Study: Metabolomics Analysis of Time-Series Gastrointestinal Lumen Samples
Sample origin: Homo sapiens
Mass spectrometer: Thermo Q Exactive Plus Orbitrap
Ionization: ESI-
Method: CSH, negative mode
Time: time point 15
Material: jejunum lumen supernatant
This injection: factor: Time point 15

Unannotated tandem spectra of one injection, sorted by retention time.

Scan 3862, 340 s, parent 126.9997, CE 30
mass/charge	94.9790	78.1329
relative abundance	76	100

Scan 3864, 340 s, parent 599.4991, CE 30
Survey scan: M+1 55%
mass/charge	262.0288	234.2076	141.8670	85.9255
relative abundance	89	100	88	95

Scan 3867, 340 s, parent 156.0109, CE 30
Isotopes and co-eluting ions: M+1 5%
mass/charge	156.0110	92.0490
relative abundance	100	47

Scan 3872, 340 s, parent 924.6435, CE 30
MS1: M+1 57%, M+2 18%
mass/charge	924.6428	586.2872	265.1405	241.0013	231.1547	168.8334	165.9712	151.9815	96.9584	89.0220
relative abundance	100	1	1	1	1	1	1	1	11	1

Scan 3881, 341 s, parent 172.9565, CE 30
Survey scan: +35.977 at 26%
mass/charge	172.9565	154.9458
relative abundance	20	100

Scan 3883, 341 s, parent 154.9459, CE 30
mass/charge	154.9458	146.8416	72.9914
relative abundance	100	1	2

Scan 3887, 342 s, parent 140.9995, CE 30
mass/charge	92.6012	84.0322	78.8679
relative abundance	100	100	89

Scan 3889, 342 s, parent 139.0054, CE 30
mass/charge	139.0056	96.9585
relative abundance	24	100

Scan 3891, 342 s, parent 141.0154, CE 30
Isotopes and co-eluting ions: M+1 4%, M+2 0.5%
mass/charge	141.0180	137.0599	105.0034	97.9739
relative abundance	100	90	81	80

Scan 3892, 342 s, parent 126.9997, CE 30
mass/charge	121.1467	76.8804	72.9270
relative abundance	99	94	100

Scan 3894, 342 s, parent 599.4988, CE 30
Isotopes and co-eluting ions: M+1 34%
mass/charge	400.9419	132.6205	117.3662	116.3693	76.1344	75.6532
relative abundance	100	72	73	72	68	72

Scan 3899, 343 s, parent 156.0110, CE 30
mass/charge	156.0110	92.0490
relative abundance	100	45

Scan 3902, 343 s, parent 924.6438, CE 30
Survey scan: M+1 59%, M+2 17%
mass/charge	924.6431	783.0335	772.3874	590.0977	433.2738	337.2070	284.1402	201.9056	147.9395	96.9586
relative abundance	100	3	4	5	4	3	3	3	3	8

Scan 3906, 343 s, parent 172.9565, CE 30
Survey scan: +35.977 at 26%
mass/charge	172.9564	154.9458
relative abundance	19	100

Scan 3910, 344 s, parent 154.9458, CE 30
mass/charge	154.9458	72.9914
relative abundance	100	3

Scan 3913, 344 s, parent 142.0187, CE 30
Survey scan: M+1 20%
mass/charge	116.0826	109.0896	102.1007
relative abundance	100	74	79

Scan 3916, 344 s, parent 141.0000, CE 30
mass/charge	141.0001	125.9820	115.0386	100.1382	74.9116
relative abundance	80	100	89	77	81

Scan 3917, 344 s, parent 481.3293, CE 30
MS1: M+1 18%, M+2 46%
mass/charge	399.4733	201.2558	143.6327	127.6029	90.5061	87.3646	83.5333	76.6247	73.0802
relative abundance	77	100	75	75	66	72	74	78	62

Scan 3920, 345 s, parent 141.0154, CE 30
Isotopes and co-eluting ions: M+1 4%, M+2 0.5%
mass/charge	128.7805	85.8979	80.2006
relative abundance	93	100	90

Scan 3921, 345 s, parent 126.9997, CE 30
mass/charge	122.3467	92.8573	78.1204
relative abundance	99	99	100

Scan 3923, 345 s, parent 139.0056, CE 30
mass/charge	139.0053	96.9586	82.9161	77.9060
relative abundance	32	100	6	5

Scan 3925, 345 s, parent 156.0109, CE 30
mass/charge	156.0109	92.0490	79.9796	78.9717
relative abundance	100	46	4	3

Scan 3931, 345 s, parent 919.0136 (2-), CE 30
mass/charge	1016.5776	410.3624	247.0806	163.0589	154.0495	119.0332	113.0231	101.0227	100.0391	89.0227
relative abundance	27	95	92	51	29	27	49	100	35	100

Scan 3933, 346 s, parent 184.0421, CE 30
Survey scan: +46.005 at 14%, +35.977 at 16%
mass/charge	184.0422	166.0316	76.9685
relative abundance	100	12	3

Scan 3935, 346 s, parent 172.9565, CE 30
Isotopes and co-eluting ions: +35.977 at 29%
mass/charge	172.9565	154.9458
relative abundance	21	100

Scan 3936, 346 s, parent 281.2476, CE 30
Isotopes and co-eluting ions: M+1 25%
mass/charge	281.2476	231.1608
relative abundance	100	1

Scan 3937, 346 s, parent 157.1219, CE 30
mass/charge	157.1220	136.1019	114.9335	113.9247	98.9377	96.9749	93.0524	75.0070
relative abundance	100	2	3	56	15	4	6	6

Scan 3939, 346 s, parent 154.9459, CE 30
mass/charge	154.9458	144.0550	104.9159	84.0792	82.1176	72.9916
relative abundance	100	1	1	1	1	5

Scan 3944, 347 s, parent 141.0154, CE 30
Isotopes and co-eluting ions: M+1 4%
mass/charge	113.3081	109.6460	94.0224	72.6740
relative abundance	80	85	93	100

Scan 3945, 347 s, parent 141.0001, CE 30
mass/charge	131.1438	130.0582	98.9542	94.9895	92.9757	81.0459	80.0802	75.0906	73.9088	71.8924
relative abundance	80	78	100	86	63	82	80	71	71	82

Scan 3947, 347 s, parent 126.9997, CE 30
mass/charge	106.7453	95.3085	76.0367	70.3080
relative abundance	94	100	83	89

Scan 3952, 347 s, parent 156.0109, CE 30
mass/charge	156.0110	92.0490	79.9791	78.9717
relative abundance	100	48	3	4

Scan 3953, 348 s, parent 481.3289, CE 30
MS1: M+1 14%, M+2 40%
mass/charge	345.9431	304.1971	180.7786	173.7576	98.6439
relative abundance	62	100	49	54	56

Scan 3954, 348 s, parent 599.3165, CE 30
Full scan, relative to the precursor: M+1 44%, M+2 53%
mass/charge	563.3412	493.2606	283.8268	201.2559
relative abundance	19	100	15	16

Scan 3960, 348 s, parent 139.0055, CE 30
mass/charge	139.0058	96.9585
relative abundance	22	100

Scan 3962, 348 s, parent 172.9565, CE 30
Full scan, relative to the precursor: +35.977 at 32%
mass/charge	172.9564	154.9458
relative abundance	20	100

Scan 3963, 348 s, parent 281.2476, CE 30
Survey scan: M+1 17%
mass/charge	281.2476	119.8473
relative abundance	100	1

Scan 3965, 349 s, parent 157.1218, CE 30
mass/charge	157.1219	113.9246	113.0958	98.9375	93.0524	75.0073
relative abundance	100	82	4	12	11	14

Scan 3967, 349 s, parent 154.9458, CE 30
mass/charge	154.9458	118.8812	90.0992	72.9914
relative abundance	100	1	1	4

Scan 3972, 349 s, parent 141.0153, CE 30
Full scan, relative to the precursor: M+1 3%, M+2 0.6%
mass/charge	113.6584	75.6529
relative abundance	91	100

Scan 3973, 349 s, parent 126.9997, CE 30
mass/charge	118.4455	101.2723	89.6222	75.6442
relative abundance	87	90	79	100

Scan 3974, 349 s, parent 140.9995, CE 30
mass/charge	138.8682	135.8929	121.9572	118.8805	110.0111	98.9544	90.1184	90.1125	82.9949	72.0543
relative abundance	100	83	80	82	80	90	88	79	80	84

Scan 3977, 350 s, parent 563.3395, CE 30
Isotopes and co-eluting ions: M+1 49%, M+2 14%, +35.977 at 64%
mass/charge	493.2616
relative abundance	100

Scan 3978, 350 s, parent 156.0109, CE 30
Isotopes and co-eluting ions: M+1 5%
mass/charge	156.0109	92.0490	78.9718
relative abundance	100	45	3

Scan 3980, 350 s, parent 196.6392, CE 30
mass/charge	178.8910	176.9279	154.9456	130.2693	99.2547	97.2565
relative abundance	24	41	100	22	25	24

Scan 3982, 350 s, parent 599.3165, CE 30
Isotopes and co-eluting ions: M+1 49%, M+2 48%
mass/charge	563.3345	512.4598	493.2606	489.1419	448.4985	117.0997	97.8709
relative abundance	10	7	100	7	6	7	7

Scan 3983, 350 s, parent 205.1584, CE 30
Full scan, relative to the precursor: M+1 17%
mass/charge	205.1585	201.4862	169.5070	97.7922
relative abundance	100	3	2	2

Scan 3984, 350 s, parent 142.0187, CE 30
mass/charge	77.1349
relative abundance	100

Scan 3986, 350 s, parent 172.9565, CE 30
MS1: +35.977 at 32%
mass/charge	172.9564	154.9458
relative abundance	21	100

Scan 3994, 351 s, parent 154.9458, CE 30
mass/charge	154.9459	149.4711	111.8661	72.9915
relative abundance	100	1	1	5

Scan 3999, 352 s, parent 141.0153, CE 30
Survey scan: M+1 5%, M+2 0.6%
mass/charge	118.0509	100.8211	72.2650
relative abundance	100	79	87

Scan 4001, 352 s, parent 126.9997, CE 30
mass/charge	88.8877	81.8075
relative abundance	100	99

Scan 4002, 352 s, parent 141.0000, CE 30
mass/charge	131.0661	123.1197	116.1502	111.9880	93.0326	91.8834	73.0072	71.9952	70.9026
relative abundance	74	91	87	88	88	100	75	76	86

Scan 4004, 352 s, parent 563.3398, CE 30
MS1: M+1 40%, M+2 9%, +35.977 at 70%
mass/charge	563.3394	493.2614
relative abundance	4	100

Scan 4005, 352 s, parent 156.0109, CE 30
mass/charge	156.0109	92.0490	79.9793
relative abundance	100	43	2

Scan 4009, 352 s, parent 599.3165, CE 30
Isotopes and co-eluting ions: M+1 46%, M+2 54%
mass/charge	539.5242	425.1603	329.3713	201.2104	113.9912	82.9831	79.1053
relative abundance	100	73	80	86	71	68	64

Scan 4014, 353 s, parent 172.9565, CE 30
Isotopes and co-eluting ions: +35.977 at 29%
mass/charge	172.9564	154.9458
relative abundance	21	100

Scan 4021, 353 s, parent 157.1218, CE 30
mass/charge	157.1218	113.9246	99.0838	98.9374	96.9751	93.0525	75.0071
relative abundance	100	57	2	19	3	6	4

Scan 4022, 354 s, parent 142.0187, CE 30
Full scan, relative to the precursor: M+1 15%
mass/charge	84.8535
relative abundance	100

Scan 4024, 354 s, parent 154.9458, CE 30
mass/charge	154.9458	74.2949	72.9914
relative abundance	100	1	2

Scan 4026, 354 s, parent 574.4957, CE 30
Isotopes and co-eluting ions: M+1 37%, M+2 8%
mass/charge	393.6398	285.4360	201.2455	150.4994	121.6095
relative abundance	85	93	100	83	85

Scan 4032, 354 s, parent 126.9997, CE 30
mass/charge	99.0557	94.2673	81.5359
relative abundance	100	88	95

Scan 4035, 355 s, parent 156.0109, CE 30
mass/charge	156.0109	92.0489	79.9796
relative abundance	100	47	3

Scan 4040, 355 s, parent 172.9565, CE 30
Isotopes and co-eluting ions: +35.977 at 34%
mass/charge	172.9564	154.9458
relative abundance	21	100

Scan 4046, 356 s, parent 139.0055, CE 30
mass/charge	139.0058	96.9585
relative abundance	31	100

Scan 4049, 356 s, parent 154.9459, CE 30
mass/charge	154.9459	101.8734	72.9914
relative abundance	100	1	3

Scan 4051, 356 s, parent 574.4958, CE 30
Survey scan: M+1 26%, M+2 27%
mass/charge	521.2712	373.4077	248.9456	203.0596
relative abundance	93	100	94	100

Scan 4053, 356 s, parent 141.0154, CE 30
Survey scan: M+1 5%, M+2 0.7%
mass/charge	141.0174	137.9427	119.8405	112.9618	112.9118	110.0462	102.0803	73.0650	70.8845	70.0937
relative abundance	100	67	69	77	76	76	73	66	75	77

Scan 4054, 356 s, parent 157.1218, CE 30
mass/charge	157.1219	113.9246	113.0958	98.9377	96.9746	93.0521	89.0228	75.0070
relative abundance	100	56	3	16	4	14	3	5

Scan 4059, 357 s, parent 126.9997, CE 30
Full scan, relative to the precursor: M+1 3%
mass/charge	126.9035
relative abundance	100

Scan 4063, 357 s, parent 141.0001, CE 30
mass/charge	133.3160	129.6076	93.7428
relative abundance	100	94	70

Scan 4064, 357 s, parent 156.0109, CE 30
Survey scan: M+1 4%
mass/charge	156.0110	92.0489	79.9796	78.9717
relative abundance	100	46	2	4

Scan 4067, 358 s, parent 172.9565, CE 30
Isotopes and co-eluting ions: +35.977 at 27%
mass/charge	172.9565	154.9458
relative abundance	19	100

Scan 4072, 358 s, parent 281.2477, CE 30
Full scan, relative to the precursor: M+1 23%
mass/charge	281.2476	122.8719
relative abundance	100	1

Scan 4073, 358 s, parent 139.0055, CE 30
mass/charge	139.0052	96.9585	77.7556
relative abundance	31	100	7

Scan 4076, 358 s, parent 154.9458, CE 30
mass/charge	154.9459	147.8561	94.9093	73.0321	72.9915
relative abundance	100	1	1	1	2

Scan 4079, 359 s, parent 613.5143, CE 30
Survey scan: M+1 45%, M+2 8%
mass/charge	431.1178	203.0399	98.1775	79.3522
relative abundance	100	78	75	79

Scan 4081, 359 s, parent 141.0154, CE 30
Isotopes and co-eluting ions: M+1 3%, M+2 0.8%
mass/charge	83.7706
relative abundance	100

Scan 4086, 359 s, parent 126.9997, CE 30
mass/charge	124.1274	76.0732
relative abundance	100	94

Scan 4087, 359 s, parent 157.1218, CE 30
mass/charge	157.1218	113.9247	113.0957	112.9424	98.9375	93.0525	75.0072
relative abundance	100	53	4	2	12	5	5

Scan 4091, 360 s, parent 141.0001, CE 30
mass/charge	101.4628	83.8793	81.7942
relative abundance	100	96	89

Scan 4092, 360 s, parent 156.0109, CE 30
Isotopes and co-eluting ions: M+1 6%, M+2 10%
mass/charge	156.0110	92.0490	79.9795
relative abundance	100	46	2

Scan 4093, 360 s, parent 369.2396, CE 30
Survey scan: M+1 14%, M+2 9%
mass/charge	304.2016	188.7984	132.6286	124.3972	104.5774
relative abundance	100	56	46	48	47

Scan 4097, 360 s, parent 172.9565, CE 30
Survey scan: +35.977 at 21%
mass/charge	172.9565	154.9458
relative abundance	20	100

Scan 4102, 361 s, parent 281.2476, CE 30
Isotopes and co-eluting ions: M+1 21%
mass/charge	281.2476	201.2035
relative abundance	100	1

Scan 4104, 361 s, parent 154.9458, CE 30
mass/charge	154.9458	145.5192	101.2824	92.0488	88.5082	72.9915	72.7794
relative abundance	100	2	2	1	2	2	1

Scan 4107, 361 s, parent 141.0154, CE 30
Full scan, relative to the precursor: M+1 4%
mass/charge	96.2053	77.4910
relative abundance	92	100

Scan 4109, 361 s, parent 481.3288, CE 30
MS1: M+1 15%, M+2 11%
mass/charge	311.0852	253.2906	205.0679	94.9906	77.9086
relative abundance	92	91	95	98	100

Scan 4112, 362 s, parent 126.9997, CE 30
mass/charge	105.3919	75.5881
relative abundance	100	95

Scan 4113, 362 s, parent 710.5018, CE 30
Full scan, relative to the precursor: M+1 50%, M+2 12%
mass/charge	547.3060	158.9740	115.9192	108.8725	100.9320	71.0168
relative abundance	5	40	100	4	24	5

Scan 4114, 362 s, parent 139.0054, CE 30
mass/charge	139.0052	96.9585
relative abundance	27	100

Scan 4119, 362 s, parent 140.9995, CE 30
mass/charge	119.0406	116.0137	114.9480	113.0338	104.1098	100.1097	83.0294	74.0681	73.0167
relative abundance	96	86	77	79	100	91	75	78	73

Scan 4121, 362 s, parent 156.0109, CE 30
mass/charge	156.0110	92.0490	79.9793
relative abundance	100	47	3

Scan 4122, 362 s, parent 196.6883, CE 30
mass/charge	190.9324	176.9284	154.9464
relative abundance	64	99	100

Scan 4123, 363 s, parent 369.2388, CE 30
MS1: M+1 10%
mass/charge	340.7615	244.1264	189.0349	79.0601
relative abundance	100	95	82	89

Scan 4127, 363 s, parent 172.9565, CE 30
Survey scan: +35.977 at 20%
mass/charge	172.9565	154.9458
relative abundance	21	100

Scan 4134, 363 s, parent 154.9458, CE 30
mass/charge	154.9458	135.6135	89.4981	82.9275	77.4656	74.2075	72.9914
relative abundance	100	1	1	1	1	1	5

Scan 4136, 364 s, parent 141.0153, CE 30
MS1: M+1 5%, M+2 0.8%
mass/charge	136.0093	135.8837	123.0440	113.9443	88.9727	82.9807	82.0856	78.8770	77.0122	76.1072
relative abundance	86	86	86	100	91	92	84	85	87	89

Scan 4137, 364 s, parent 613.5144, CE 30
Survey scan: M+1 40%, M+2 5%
mass/charge	603.7177	580.5032	570.1480	553.5267	481.2999	363.1964	322.9170	268.1212	197.0745	130.8508
relative abundance	17	19	18	64	23	17	17	19	100	16

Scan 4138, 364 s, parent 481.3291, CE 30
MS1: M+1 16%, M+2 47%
mass/charge	391.2340	304.2062	197.2005	94.8588
relative abundance	25	24	100	15

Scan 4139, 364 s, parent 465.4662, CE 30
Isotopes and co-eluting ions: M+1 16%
mass/charge	465.4656	436.9633	344.8766	320.6528	227.8709	203.0610
relative abundance	100	3	2	3	3	4

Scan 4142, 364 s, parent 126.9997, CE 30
mass/charge	107.2262	101.9753	77.5903
relative abundance	100	84	95

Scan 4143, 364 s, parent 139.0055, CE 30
mass/charge	139.0054	96.9585	84.6593
relative abundance	30	100	5

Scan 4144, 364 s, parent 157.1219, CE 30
mass/charge	157.1220	113.9246	113.0957	98.9377	93.0524	75.0072
relative abundance	100	69	3	18	13	12

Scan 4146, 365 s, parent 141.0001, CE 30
mass/charge	84.6812	84.4022	82.0417	80.3674
relative abundance	100	95	92	88

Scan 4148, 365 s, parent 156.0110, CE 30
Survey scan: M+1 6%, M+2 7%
mass/charge	156.0109	92.0490	79.9797
relative abundance	100	45	4

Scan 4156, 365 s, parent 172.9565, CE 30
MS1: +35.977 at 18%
mass/charge	172.9565	154.9458
relative abundance	19	100

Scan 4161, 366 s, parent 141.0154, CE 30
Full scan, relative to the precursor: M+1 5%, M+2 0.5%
mass/charge	100.3743	91.8577	73.9725
relative abundance	100	98	99

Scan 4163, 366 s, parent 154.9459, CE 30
mass/charge	154.9458	82.0033	79.9046	72.9915
relative abundance	100	1	1	4

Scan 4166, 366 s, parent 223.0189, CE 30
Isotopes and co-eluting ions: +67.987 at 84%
mass/charge	180.1756	145.1173	141.0153	108.0222
relative abundance	5	5	100	5

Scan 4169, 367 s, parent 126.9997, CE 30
mass/charge	121.7130	98.2714	87.4417	82.9428
relative abundance	99	99	95	100

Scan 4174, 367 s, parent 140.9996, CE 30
mass/charge	102.0029	98.0139	81.1658
relative abundance	90	96	100

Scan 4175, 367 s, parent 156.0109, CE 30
mass/charge	156.0110	92.0490
relative abundance	100	48

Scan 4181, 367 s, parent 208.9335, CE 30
mass/charge	172.9573	154.9465	126.9992	72.8847
relative abundance	19	18	100	13

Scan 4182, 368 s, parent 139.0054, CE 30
mass/charge	139.0054	96.9586
relative abundance	35	100

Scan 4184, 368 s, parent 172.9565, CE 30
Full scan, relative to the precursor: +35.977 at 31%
mass/charge	172.9564	154.9458
relative abundance	19	100

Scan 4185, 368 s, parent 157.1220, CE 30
mass/charge	157.1218	113.9246	113.0952	98.9376	96.9744	93.0524	75.0071
relative abundance	100	62	3	16	3	4	11

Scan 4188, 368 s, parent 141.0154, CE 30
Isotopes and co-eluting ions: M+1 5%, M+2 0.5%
mass/charge	137.4776	84.1015
relative abundance	94	100
